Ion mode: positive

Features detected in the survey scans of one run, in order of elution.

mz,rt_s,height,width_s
998.110,201,4.1e1,2
306.023,201,3.9e1,4
423.033,201,9.1e1,4
871.098,201,8.0e1,2
203.133,201,7.0e1,3
368.106,201,6.9e1,3
503.987,201,6.8e1,3
336.117,201,6.4e1,2
239.051,201,6.0e1,3
189.049,201,5.3e1,3
665.049,201,4.9e1,3
259.123,201,4.4e1,4
952.052,201,4.2e1,2
501.989,201,4.2e1,3
506.987,201,3.4e1,4
393.071,202,7.0e1,4
487.016,202,4.3e1,3
968.090,202,3.6e1,3
193.051,203,3.8e1,3
354.006,205,6.3e1,4
440.041,205,4.0e1,4
186.958,206,9.5e1,43
154.992,206,4.3e1,6
903.287,209,4.7e1,2
102.017,212,4.6e1,5
369.123,212,3.5e1,2
154.987,213,4.5e1,3
130.009,219,5.8e1,20
111.983,221,3.9e1,19
158.003,224,8.8e1,7
649.089,224,3.0e1,3
364.123,225,9.4e1,3
440.146,225,9.0e1,3
596.180,225,6.7e1,3
409.032,225,4.9e1,3
210.063,225,3.0e1,3
369.115,226,5.5e1,4
673.125,229,1.0e2,3
608.148,230,9.4e1,2
175.040,230,7.6e1,3
174.968,230,6.0e1,4
373.120,230,5.1e1,2
369.116,230,4.3e1,3
328.033,230,4.1e1,3
811.209,230,3.1e1,2
442.055,230,6.8e1,3
452.031,232,9.3e1,2
595.168,232,6.0e1,3
381.110,232,3.0e1,3
308.112,233,6.1e1,2
177.079,233,4.5e1,3
403.118,233,3.6e1,4
102.019,235,4.8e1,8
373.121,237,4.6e1,4
418.173,238,1.0e2,3
741.232,238,1.0e2,4
409.111,238,1.1e2,3
611.163,238,9.6e1,3
433.112,238,6.2e1,3
664.102,238,6.2e1,3
810.134,238,6.1e1,3
790.284,238,4.4e1,2
175.042,238,3.9e1,3
174.972,238,3.1e1,6
425.088,239,9.7e1,3
595.161,239,3.4e1,4
538.195,240,6.1e1,3
441.115,240,6.6e1,3
432.272,241,5.8e1,4
843.344,241,3.1e1,4
355.118,242,3.8e1,3
169.980,242,3.3e1,28
182.974,244,5.1e1,5
757.236,245,5.2e1,4
154.992,246,5.9e1,3
1343.373,250,1.1e2,4
172.098,250,1.1e2,3
209.045,251,3.6e1,3
462.033,252,3.7e1,4
180.042,252,3.6e1,5
192.045,252,3.4e1,3
421.012,252,7.7e1,4
476.305,253,3.6e1,3
154.990,255,5.0e1,3
648.077,256,4.1e1,3
340.163,256,9.0e1,5
417.071,256,6.2e1,2
162.055,256,5.2e1,4
231.053,256,5.0e1,4
376.044,256,4.8e1,4
127.040,256,4.5e1,3
449.110,258,9.2e1,4
154.989,260,4.8e1,4
235.556,260,1.0e2,2
111.986,261,3.8e1,10
575.186,261,5.2e1,4
741.232,261,5.1e1,3
207.141,263,6.0e1,4
443.298,264,1.1e2,4
512.211,266,4.7e1,3
421.017,267,9.6e1,3
206.050,267,6.5e1,3
422.016,267,4.7e1,4
799.345,268,9.5e1,4
205.044,268,5.8e1,4
453.037,268,4.4e1,3
177.049,268,4.4e1,4
536.994,268,3.3e1,3
479.077,268,3.4e1,3
401.122,268,3.2e1,4
182.980,271,4.6e1,8
130.009,272,7.0e1,64
154.987,272,5.3e1,6
165.131,272,4.7e1,3
826.313,273,5.7e1,3
189.127,274,3.5e1,4
569.089,276,3.7e1,4
632.089,276,1.0e2,4
674.123,276,7.6e1,5
435.122,276,5.2e1,4
111.983,276,3.9e1,21
632.081,277,1.0e2,5
528.063,277,9.6e1,3
503.193,280,6.1e1,4
154.991,282,5.7e1,30
111.986,282,3.4e1,4
143.042,282,3.2e1,4
374.145,284,4.1e1,3
159.967,284,3.4e1,10
111.980,287,3.5e1,7
111.986,291,4.4e1,5
351.016,293,8.0e1,5
379.043,293,7.8e1,4
1417.269,293,1.1e2,3
394.016,293,9.7e1,3
699.204,293,8.5e1,3
412.011,293,8.0e1,4
1073.170,293,6.1e1,4
327.072,293,5.8e1,4
366.035,293,4.2e1,3
703.147,294,1.1e2,4
679.155,294,1.0e2,5
207.481,294,8.9e1,3
413.014,294,8.1e1,5
719.112,294,7.9e1,3
1079.170,294,7.6e1,4
681.169,294,6.4e1,4
987.196,294,5.8e1,4
1059.166,294,5.7e1,4
513.100,294,5.4e1,8
733.084,294,4.9e1,5
665.131,294,4.4e1,4
373.077,294,4.3e1,5
517.137,294,9.6e1,4
209.073,294,8.5e1,5
147.046,294,5.3e1,4
589.110,294,4.5e1,4
545.127,294,4.5e1,4
367.016,294,3.6e1,4
518.133,294,3.2e1,3
229.976,295,8.8e1,9
179.070,295,7.6e1,4
257.105,295,7.5e1,2
457.116,295,7.0e1,5
464.211,295,4.3e1,3
438.035,295,3.6e1,6
473.068,295,3.3e1,4
472.068,295,4.6e1,4
231.975,295,3.1e1,6
561.164,296,7.5e1,5
469.047,297,3.5e1,5
254.086,297,6.7e1,4
132.050,297,4.2e1,4
394.001,298,8.1e1,6
890.093,298,5.4e1,3
889.096,298,3.8e1,4
350.013,298,3.6e1,4
251.182,298,3.5e1,6
363.071,298,9.6e1,4
379.045,298,8.9e1,4
1045.209,298,7.0e1,4
111.984,298,3.7e1,4
732.089,298,3.3e1,3
207.420,298,3.2e1,2
529.032,299,5.8e1,4
342.084,299,5.4e1,4
739.099,299,5.3e1,5
383.115,299,3.4e1,7
326.067,300,3.7e1,10
178.037,301,8.2e1,3
114.038,302,4.3e1,4
154.989,303,5.7e1,11
182.191,304,1.0e2,4
111.983,305,4.1e1,5
573.270,305,3.2e1,6
182.978,306,4.0e1,3
102.014,306,4.4e1,23
648.131,307,3.2e1,6
559.201,308,3.8e1,4
156.974,308,3.2e1,5
169.984,308,3.2e1,5
191.147,308,3.3e1,3
182.981,309,4.7e1,4
222.098,312,5.0e1,4
169.981,312,3.4e1,3
384.145,312,3.1e1,2
400.148,314,3.4e1,5
110.017,316,3.2e1,8
647.123,317,3.9e1,5
159.968,319,3.6e1,8
143.043,319,3.4e1,6
191.143,319,3.0e1,5
154.988,320,5.6e1,5
182.977,320,4.6e1,6
156.969,321,3.0e1,11
111.985,321,4.5e1,13
647.133,323,3.2e1,3
502.173,324,5.5e1,3
440.079,324,3.3e1,4
592.187,326,7.3e1,6
154.991,326,5.9e1,24
592.178,327,6.1e1,7
466.096,327,4.2e1,5
182.988,327,3.7e1,5
207.066,328,4.7e1,10
111.984,329,4.6e1,6
575.177,341,9.5e1,5
169.979,341,3.3e1,27
202.128,342,4.6e1,6
777.344,343,3.1e1,5
592.183,344,4.7e1,6
457.206,344,4.7e1,5
309.228,344,3.4e1,4
665.285,345,6.1e1,7
111.983,345,4.0e1,10
207.065,346,4.4e1,6
159.967,347,3.7e1,34
154.990,350,6.6e1,16
143.041,353,3.1e1,25
169.977,353,3.7e1,8
236.115,354,6.5e1,6
451.077,354,3.1e1,4
171.993,354,3.1e1,13
252.111,355,5.9e1,7
414.159,356,4.1e1,4
369.119,359,3.7e1,8
169.982,361,3.6e1,7
325.108,361,3.3e1,4
156.974,363,3.1e1,8
186.959,366,1.1e2,77
169.979,366,3.6e1,18
111.983,368,4.6e1,9
102.014,370,5.5e1,32
115.965,371,3.2e1,9
156.970,371,3.3e1,4
154.990,374,6.5e1,15
154.992,376,6.4e1,6
575.183,376,4.8e1,15
159.967,376,4.2e1,22
525.197,381,5.5e1,9
596.127,381,3.9e1,8
544.218,381,4.5e1,10
596.119,383,5.2e1,8
191.144,383,3.5e1,6
154.991,396,6.5e1,10
186.959,399,1.0e2,4
169.976,400,3.3e1,9
159.968,400,3.5e1,14
111.985,404,5.3e1,27
102.013,410,3.4e1,4
154.993,411,5.1e1,5
128.952,413,1.0e2,177
154.989,415,6.1e1,6
159.966,415,3.2e1,16
171.993,417,3.0e1,8
156.969,418,3.6e1,9
182.981,420,5.8e1,6
143.040,423,3.2e1,12
111.985,423,4.8e1,20
201.050,428,7.1e1,13
171.995,429,3.2e1,13
201.046,431,6.9e1,11
102.014,431,5.0e1,30
159.966,432,3.7e1,7
115.966,432,3.0e1,38
169.979,436,4.1e1,40
156.972,438,3.1e1,4
111.985,438,5.1e1,30
154.989,439,6.1e1,6
149.952,440,3.1e1,5
186.960,445,1.1e2,4
182.980,446,4.7e1,9
154.988,449,6.4e1,3
115.965,451,3.1e1,30
149.957,454,3.2e1,16
169.980,457,3.8e1,21
159.968,459,3.2e1,5
156.967,460,3.2e1,7
111.982,462,4.3e1,9
141.960,463,8.6e1,76
102.015,464,4.3e1,13
171.994,464,3.9e1,19
159.966,466,3.4e1,34
102.017,468,4.6e1,5
182.977,469,5.1e1,11
154.990,473,6.8e1,25
102.013,479,3.6e1,16
149.954,480,3.9e1,32
111.984,480,4.6e1,23
482.226,481,3.1e1,7
182.974,484,5.6e1,5
154.991,487,7.2e1,26
228.194,488,4.8e1,4
184.976,490,3.3e1,4
130.009,490,8.5e1,409
169.978,490,4.2e1,20
102.013,492,4.3e1,14
139.988,492,3.5e1,16
228.196,493,6.3e1,5
111.983,495,5.0e1,6
184.983,496,3.3e1,5
171.993,498,3.5e1,12
158.005,499,1.0e2,6
149.957,499,3.4e1,4
154.991,502,6.2e1,16
102.017,502,4.3e1,7
182.975,504,6.5e1,5
182.981,504,4.4e1,6
115.966,506,3.3e1,17
130.967,507,1.1e2,92
228.194,507,3.9e1,3
228.198,510,3.2e1,5
111.984,512,4.9e1,25
139.987,512,3.2e1,9
169.979,517,3.3e1,15
182.977,518,5.1e1,5
139.988,522,3.1e1,6
154.992,524,6.4e1,20
169.978,526,3.5e1,26
141.959,527,7.4e1,4
102.013,527,3.5e1,10
182.975,527,5.9e1,9
675.262,529,5.7e1,5
159.966,529,3.5e1,13
675.271,530,5.1e1,7
111.985,531,4.4e1,7
171.993,533,3.5e1,18
267.123,533,7.4e1,15
466.227,533,6.1e1,4
432.238,534,7.7e1,20
419.229,534,7.6e1,6
486.103,534,6.3e1,7
790.386,534,5.5e1,7
409.162,534,5.3e1,7
105.070,534,1.1e2,15
474.245,534,8.5e1,7
121.066,534,7.7e1,18
425.136,534,5.3e1,7
281.102,534,3.8e1,6
488.268,534,3.1e1,3
466.221,535,5.4e1,7
182.980,536,4.7e1,4
389.188,537,5.0e1,7
487.099,537,3.3e1,6
369.173,538,3.3e1,10
466.228,540,3.6e1,4
675.266,540,3.5e1,14
488.263,540,3.5e1,4
409.165,540,3.7e1,5
425.144,541,3.4e1,4
149.957,543,3.6e1,6
466.221,544,4.0e1,8
139.987,545,3.4e1,15
111.983,545,4.0e1,17
159.967,545,3.2e1,13
486.097,546,3.2e1,4
149.954,548,4.2e1,4
425.141,548,3.0e1,7
267.126,549,4.7e1,8
419.225,549,6.1e1,13
154.991,551,4.7e1,5
169.981,551,3.1e1,7
154.989,553,5.5e1,4
267.121,554,4.7e1,4
139.989,554,3.2e1,20
186.958,555,1.1e2,29
169.979,555,3.1e1,10
242.282,558,3.4e1,5
184.979,559,3.6e1,5
159.966,560,3.2e1,6
389.185,560,3.1e1,7
404.214,561,4.3e1,7
111.987,561,3.7e1,5
242.287,561,3.4e1,10
432.238,562,4.7e1,11
154.992,564,4.8e1,8
474.255,564,3.7e1,6
102.016,564,3.9e1,9
466.221,564,3.1e1,15
389.192,565,3.0e1,4
